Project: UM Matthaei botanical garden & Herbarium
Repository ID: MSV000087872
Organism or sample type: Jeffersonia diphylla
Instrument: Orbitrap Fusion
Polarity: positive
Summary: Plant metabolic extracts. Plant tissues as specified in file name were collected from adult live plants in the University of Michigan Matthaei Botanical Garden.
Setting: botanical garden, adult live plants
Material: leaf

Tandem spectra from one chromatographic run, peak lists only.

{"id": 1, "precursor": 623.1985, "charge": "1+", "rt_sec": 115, "peak_mz": [82.9190,145.0495,319.0976,333.6687,401.1216,420.8275,461.1439,536.6555,587.5262,623.1959], "intensity": [0.06,0.07,0.07,0.09,0.15,0.08,0.15,0.07,0.07,1.00]}

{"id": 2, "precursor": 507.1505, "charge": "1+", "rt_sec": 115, "peak_mz": [58.0660,66.8958,78.0906,282.0822,300.0951,345.1506,401.3994,459.3236,462.1493], "intensity": [1.00,0.25,0.27,0.29,0.41,0.85,0.29,0.26,0.31]}

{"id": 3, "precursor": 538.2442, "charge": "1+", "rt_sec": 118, "peak_mz": [58.0660,237.0910,265.0859,282.0891,297.1125,299.1281,340.1561,341.1624,342.1698,538.2464], "intensity": [1.00,0.02,0.21,0.03,0.38,0.05,0.03,0.06,0.19,0.77]}

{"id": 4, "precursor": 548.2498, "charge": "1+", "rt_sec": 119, "peak_mz": [82.9186,82.9233,125.0330,127.0393,145.0494,269.1168,300.1602,368.1133,386.1234,548.2494], "intensity": [0.02,0.03,0.02,0.03,0.04,0.07,0.33,0.18,0.51,1.00]}

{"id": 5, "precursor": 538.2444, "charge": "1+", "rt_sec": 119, "peak_mz": [58.0660,166.0867,265.0862,282.0897,297.1123,297.1437,341.1653,342.1708,412.1308,538.2468], "intensity": [1.00,0.07,0.19,0.05,0.36,0.03,0.05,0.22,0.02,0.72]}

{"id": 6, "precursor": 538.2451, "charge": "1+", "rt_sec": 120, "peak_mz": [58.0660,120.0812,166.0864,265.0866,297.1123,297.1440,299.1296,341.1628,342.1709,538.2454], "intensity": [1.00,0.04,0.11,0.15,0.39,0.03,0.03,0.05,0.21,0.79]}

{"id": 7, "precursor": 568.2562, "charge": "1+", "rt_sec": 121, "peak_mz": [58.0660,134.9065,265.0862,297.1124,333.3730,334.7471,341.1651,342.1700,529.8713,568.2587], "intensity": [1.00,0.05,0.12,0.38,0.05,0.05,0.07,0.18,0.06,0.71]}

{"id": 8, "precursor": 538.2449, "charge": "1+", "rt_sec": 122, "peak_mz": [58.0660,120.0814,166.0864,265.0865,282.0903,297.1122,299.1284,341.1631,342.1707,538.2456], "intensity": [1.00,0.05,0.09,0.15,0.03,0.36,0.04,0.05,0.17,0.67]}

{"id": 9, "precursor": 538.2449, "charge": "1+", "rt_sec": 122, "peak_mz": [58.0660,166.0860,265.0857,269.1205,282.0899,297.1126,299.1289,341.1643,342.1697,538.2457], "intensity": [1.00,0.05,0.18,0.04,0.04,0.42,0.05,0.04,0.18,0.74]}

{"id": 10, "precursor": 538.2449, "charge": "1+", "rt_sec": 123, "peak_mz": [58.0660,237.0917,265.0873,282.0897,297.1121,299.1299,341.1631,342.1703,420.7043,538.2460], "intensity": [1.00,0.04,0.16,0.03,0.44,0.03,0.04,0.20,0.03,0.80]}

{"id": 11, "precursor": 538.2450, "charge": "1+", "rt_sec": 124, "peak_mz": [58.0660,265.0861,270.9505,296.1082,297.1120,340.1535,341.1630,342.1705,523.3531,538.2455], "intensity": [1.00,0.13,0.05,0.03,0.31,0.03,0.06,0.18,0.03,0.76]}

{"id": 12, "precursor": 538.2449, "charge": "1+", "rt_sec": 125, "peak_mz": [58.0660,201.0410,265.0856,297.1126,301.0606,341.1629,342.1704,437.9933,530.8580,538.2458], "intensity": [1.00,0.03,0.19,0.38,0.03,0.07,0.20,0.04,0.03,0.76]}
